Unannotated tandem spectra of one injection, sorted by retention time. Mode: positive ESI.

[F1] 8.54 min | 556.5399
Mz <- c(283.258, 300.285, 311.295, 500.363, 301.288, 256.263, 236.123, 284.267, 273.258, 197.085, 272.253, 315.113, 184.071, 241.069, 150.108, 250.255, 207.134, 341.175, 197.052, 256.306, 291.188, 295.196, 317.288, 179.065, 257.259, 553.375, 267.188, 318.303, 505.347, 310.124, 413.157, 428.235, 539.512, 340.220, 412.300, 494.489)
i <- c(100, 77, 26, 25, 24, 20, 18, 17, 16, 15, 15, 14, 14, 14, 13, 13, 13, 13, 13, 13, 13, 12, 12, 12, 12, 12, 12, 12, 12, 11, 11, 11, 11, 11, 11, 11)

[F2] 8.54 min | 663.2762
Mz <- c(643.292, 184.067, 644.310, 661.537, 661.300, 661.356, 661.402, 660.466, 396.767, 189.101, 414.254, 401.792, 661.454, 606.314, 297.190, 659.490, 659.942, 49.959, 622.307, 417.142, 383.750, 659.286, 532.272, 177.090, 237.174, 645.481, 341.149, 478.316, 621.304, 565.261, 315.286, 462.874, 578.329, 499.385, 599.397, 265.263)
i <- c(100, 91, 57, 35, 34, 32, 29, 29, 28, 27, 27, 27, 26, 25, 24, 24, 24, 23, 23, 21, 21, 21, 21, 20, 20, 20, 19, 19, 19, 19, 18, 18, 18, 18, 18, 17)

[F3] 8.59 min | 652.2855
Mz <- c(650.430, 649.382, 650.394, 565.247, 292.152, 414.262, 293.167, 379.266, 596.721, 549.186, 232.109, 461.279, 465.288, 631.531, 261.203, 310.167, 370.744, 361.047, 361.335, 450.317, 261.100, 265.156, 297.115, 600.382, 508.375, 367.316, 625.252, 170.126, 332.210, 336.138, 627.177, 473.399, 648.414, 104.098, 598.234, 453.133)
i <- c(100, 52, 49, 43, 42, 25, 23, 23, 23, 23, 22, 22, 22, 22, 22, 22, 22, 21, 21, 21, 20, 20, 20, 20, 20, 20, 19, 19, 19, 19, 19, 18, 18, 18, 18, 17)

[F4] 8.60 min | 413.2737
Mz <- c(189.008, 171.000, 301.138, 197.029, 207.054, 340.235, 109.112, 184.087, 272.030, 179.036, 327.170, 184.065, 251.128, 331.231, 354.147, 344.191, 411.275, 171.027, 303.146, 347.177, 172.041, 302.136, 115.873, 173.000, 328.168, 315.081, 343.196, 367.262, 295.187, 323.220, 190.027, 306.941, 321.109, 322.105, 218.934, 303.881)
i <- c(100, 55, 54, 43, 43, 40, 38, 38, 38, 37, 36, 36, 35, 34, 34, 32, 32, 31, 31, 31, 29, 29, 29, 29, 28, 27, 27, 27, 24, 24, 23, 20, 20, 20, 18, 15)

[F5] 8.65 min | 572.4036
Mz <- c(279.187, 329.171, 248.123, 280.190, 330.178, 266.137, 420.411, 460.262, 314.186, 512.376, 277.174, 570.382, 251.085, 331.168, 313.175, 51.940, 528.340, 500.381, 233.226, 443.896, 144.080, 179.063, 470.956, 402.407, 513.360, 171.063, 352.270, 420.468, 463.263, 139.066, 278.171, 512.418, 234.184, 241.062, 281.986, 184.073)
i <- c(100, 82, 53, 49, 41, 38, 29, 27, 27, 24, 24, 24, 22, 22, 21, 20, 19, 18, 18, 18, 16, 16, 15, 15, 15, 14, 14, 14, 14, 14, 14, 13, 13, 13, 13, 13)

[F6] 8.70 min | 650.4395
Mz <- c(590.400, 591.404, 647.413, 541.148, 369.186, 598.219, 648.435, 597.221, 208.071, 568.422, 150.096, 344.180, 569.430, 381.287, 247.180, 138.050, 312.324, 147.081, 122.088, 389.202, 588.415, 73.016, 226.182, 280.148, 311.320, 459.285, 192.937, 241.251, 385.145, 423.288, 537.273, 621.318, 284.172, 358.839, 477.307, 202.116)
i <- c(100, 57, 51, 43, 39, 38, 38, 35, 34, 32, 30, 29, 27, 26, 26, 25, 25, 24, 24, 23, 23, 23, 23, 22, 22, 22, 21, 21, 21, 21, 21, 21, 21, 21, 21, 21)

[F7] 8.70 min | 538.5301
Mz <- c(256.261, 309.279, 478.321, 258.260, 274.265, 399.275, 536.590, 319.188, 311.292, 364.408, 254.133, 133.077, 523.231, 212.236, 325.272, 245.073, 313.190, 378.267, 204.135, 467.384, 487.400, 490.326, 133.097, 188.106, 246.999, 308.375, 310.278, 504.346, 169.081, 227.015, 275.275, 100.085, 238.122, 257.262, 262.958, 197.077)
i <- c(100, 66, 33, 27, 27, 26, 26, 26, 24, 24, 23, 23, 23, 22, 21, 21, 21, 21, 21, 21, 21, 21, 20, 20, 20, 19, 19, 19, 19, 19, 19, 19, 19, 19, 19, 18)

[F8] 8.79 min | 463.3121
Mz <- c(351.173, 151.023, 336.185, 203.973, 222.107, 323.220, 154.053, 194.116, 289.026, 352.053, 137.124, 157.046, 149.093, 237.867, 461.347, 461.476, 278.094, 342.238, 350.852, 407.234, 176.096, 291.147, 371.740, 406.227, 250.243, 359.212, 184.065, 295.105, 125.925, 352.184, 113.126, 351.113, 212.123, 264.253, 353.197, 430.812)
i <- c(100, 58, 54, 49, 49, 49, 43, 43, 43, 43, 43, 43, 42, 40, 40, 40, 39, 39, 39, 39, 38, 38, 38, 38, 37, 37, 36, 36, 33, 32, 31, 31, 30, 29, 29, 28)

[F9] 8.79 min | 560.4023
Mz <- c(448.264, 500.366, 197.075, 239.085, 179.065, 446.254, 558.380, 236.120, 104.102, 252.141, 181.080, 207.151, 211.018, 343.207, 173.097, 498.359, 183.174, 198.075, 286.104, 218.118, 226.152, 257.084, 547.718, 279.081, 455.303, 199.084, 261.125, 300.130, 193.014, 501.363, 191.095, 256.261, 197.107, 388.238, 397.258, 177.082)
i <- c(100, 78, 70, 49, 46, 45, 42, 40, 38, 38, 37, 37, 36, 35, 33, 32, 32, 32, 32, 31, 31, 31, 31, 30, 30, 30, 30, 30, 29, 29, 28, 28, 27, 27, 27, 27)

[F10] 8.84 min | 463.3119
Mz <- c(351.178, 194.112, 141.052, 222.104, 364.385, 271.194, 416.403, 176.099, 353.190, 341.238, 364.252, 166.117, 132.028, 139.034, 403.393, 181.044, 283.093, 152.143, 400.214, 113.048, 354.200, 148.106, 159.994, 379.184, 366.226, 343.992, 119.062, 198.964, 129.016, 460.297, 301.970, 269.006, 381.948, 190.082, 406.251, 352.184)
i <- c(100, 82, 78, 76, 59, 56, 51, 50, 49, 47, 45, 45, 44, 44, 42, 41, 41, 40, 40, 39, 38, 37, 37, 37, 36, 34, 34, 34, 33, 33, 32, 31, 30, 29, 29, 28)

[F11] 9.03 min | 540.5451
Mz <- c(256.259, 311.290, 284.292, 283.261, 285.293, 312.295, 257.264, 197.072, 313.307, 220.128, 274.268, 296.251, 254.145, 256.842, 197.094, 234.110, 265.306, 102.092, 337.188, 166.086, 270.248, 286.290, 357.237, 504.119, 127.967, 247.753, 179.071, 426.146, 215.131, 161.053, 196.862, 432.490, 158.027, 303.309, 310.984, 460.297)
i <- c(100, 66, 63, 41, 26, 18, 17, 14, 8, 7, 7, 6, 6, 6, 6, 6, 6, 6, 6, 5, 5, 5, 5, 5, 5, 5, 5, 5, 5, 5, 5, 5, 5, 5, 5, 5)

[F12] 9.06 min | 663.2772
Mz <- c(659.455, 643.286, 660.461, 565.243, 366.138, 621.322, 660.267, 644.306, 393.331, 382.222, 622.623, 376.748, 622.342, 349.185, 476.721, 450.144, 184.068, 348.171, 212.143, 459.806, 640.286, 607.270, 607.402, 661.599, 509.165, 239.192, 318.175, 649.283, 183.170, 513.277, 660.970, 312.174, 339.905, 279.114, 623.413, 642.104)
i <- c(100, 85, 74, 64, 49, 45, 45, 41, 39, 38, 38, 38, 38, 36, 36, 35, 34, 34, 34, 33, 33, 32, 32, 32, 32, 31, 31, 31, 30, 30, 30, 30, 30, 29, 29, 29)

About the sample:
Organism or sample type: Homo sapiens
Acquired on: maXis
Material: sputum
Clinical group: cystic fibrosis
Extract: ethyl acetate then methanol
Dataset: Old Sputum Longitudinal
Repository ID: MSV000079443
